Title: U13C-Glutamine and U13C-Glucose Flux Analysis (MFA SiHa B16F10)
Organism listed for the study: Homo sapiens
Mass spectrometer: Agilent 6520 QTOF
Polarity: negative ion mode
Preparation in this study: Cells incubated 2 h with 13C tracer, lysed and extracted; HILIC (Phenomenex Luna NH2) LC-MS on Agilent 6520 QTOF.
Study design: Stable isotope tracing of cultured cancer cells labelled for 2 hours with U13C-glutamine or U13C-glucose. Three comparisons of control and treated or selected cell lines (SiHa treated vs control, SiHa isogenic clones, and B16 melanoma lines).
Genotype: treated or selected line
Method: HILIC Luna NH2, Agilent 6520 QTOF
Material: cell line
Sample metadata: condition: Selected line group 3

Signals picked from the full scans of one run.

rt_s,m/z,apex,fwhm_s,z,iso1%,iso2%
944,555.067,1.8e3,17,-,-,-
944,366.989,1.7e3,17,-,-,-
944,425.923,1.6e3,11,-,-,-
944,271.096,1.4e3,20,-,-,-
944,750.128,1.2e3,21,-,-,-
944,131.035,1.1e3,14,-,-,-
945,465.028,2.8e3,21,1,19,-
945,190.019,2.6e3,15,-,-,-
945,443.949,1.7e3,25,-,-,-
946,403.054,2.0e3,18,-,-,-
946,68.052,1.7e3,16,-,-,-
946,309.987,1.6e3,15,-,-,-
946,383.918,1.4e3,8,-,-,-
946,214.898,1.3e3,10,-,-,-
947,887.100,1.9e3,15,-,-,-
947,672.053,1.2e3,18,-,-,-
948,367.947,4.5e3,22,-,-,-
948,405.974,2.4e3,26,1,27,-
948,671.055,1.5e3,19,-,-,-
948,956.977,1.5e3,129,-,-,-
948,693.043,1.1e3,9,-,-,-
949,176.935,3.8e3,17,-,-,-
949,523.013,2.7e3,15,-,-,-
949,271.999,2.2e3,9,-,-,-
949,729.999,2.1e3,18,-,-,-
949,925.057,2.0e3,15,-,-,-
949,461.021,1.6e3,9,-,-,-
949,391.979,1.4e3,29,-,-,-
950,676.062,4.1e3,19,-,-,-
950,502.988,3.3e3,21,1,20,18
950,708.012,2.6e3,17,1,21,-
950,329.986,2.5e3,23,-,-,-
950,843.134,2.3e3,14,-,-,-
950,269.985,2.3e3,19,-,-,-
950,158.927,1.3e3,34,-,-,-
950,200.949,1.2e3,15,-,-,-
950,409.947,1.1e3,16,-,-,-
951,903.074,2.8e3,14,1,30,25
951,881.088,2.8e3,15,1,26,-
951,538.987,2.4e3,16,-,-,-
951,233.011,1.8e3,15,-,-,-
951,941.030,1.5e3,17,1,32,-
951,487.011,1.5e3,21,-,-,-
951,387.958,1.5e3,10,-,-,-
951,919.044,1.3e3,16,-,-,-
952,865.118,3.4e3,15,-,-,-
952,444.057,3.1e3,20,-,-,-
952,351.970,3.1e3,19,-,-,-
952,536.996,1.1e3,15,-,-,-
953,345.969,3.6e3,25,-,-,-
953,496.975,3.0e3,21,-,-,-
953,518.961,2.9e3,23,1,18,-
953,714.023,2.2e3,17,1,26,22
953,383.921,1.9e3,24,-,-,-
953,461.025,1.5e3,19,-,-,-
953,403.928,1.4e3,16,-,-,-
953,318.979,1.2e3,9,-,-,-
953,73.028,1.1e3,8,-,-,-
953,366.983,1.1e3,13,-,-,-
954,316.972,4.1e3,29,-,-,-
954,71.015,2.4e3,20,-,-,-
954,313.984,1.9e3,8,-,-,-
955,315.970,3.0e3,28,-,-,-
955,421.949,1.9e3,32,-,-,-
955,387.963,1.5e3,11,-,-,-
955,249.986,1.4e3,15,-,-,-
955,318.976,1.3e3,29,-,-,-
955,635.116,1.2e3,7,-,-,-
955,751.987,1.1e3,20,-,-,-
956,118.015,3.9e3,24,-,-,-
956,317.976,3.2e3,27,-,-,-
956,325.961,2.3e3,23,-,-,-
956,425.924,1.6e3,19,-,-,-
956,289.008,1.4e3,12,-,-,-
957,116.008,2.1e3,22,-,-,-
957,381.927,1.9e3,20,-,-,-
957,234.920,1.4e3,12,-,-,-
957,285.098,1.3e3,17,-,-,-
958,137.027,4.3e3,23,-,-,-
958,322.044,3.1e3,20,-,-,-
958,344.975,2.0e3,15,-,-,-
958,177.035,1.6e3,18,-,-,-
959,237.993,4.1e3,29,-,-,-
959,130.066,1.2e3,16,-,-,-
959,392.948,1.1e3,18,-,-,-
960,235.992,3.0e3,27,-,-,-
960,839.090,2.0e3,14,-,-,-
960,381.931,1.9e3,19,-,-,-
960,271.099,1.3e3,31,-,-,-
960,441.893,1.2e3,31,-,-,-
961,254.961,1.2e3,15,-,-,-
962,344.031,3.9e3,78,-,-,-
962,378.096,1.3e3,12,-,-,-
963,306.547,3.2e3,19,-,-,-
963,536.067,2.4e3,23,-,-,-
963,804.085,2.3e3,13,1,35,-
963,635.102,2.2e3,7,-,-,-
963,494.047,2.0e3,24,-,-,-
963,855.063,1.8e3,15,1,33,-
963,877.046,1.6e3,13,1,35,-
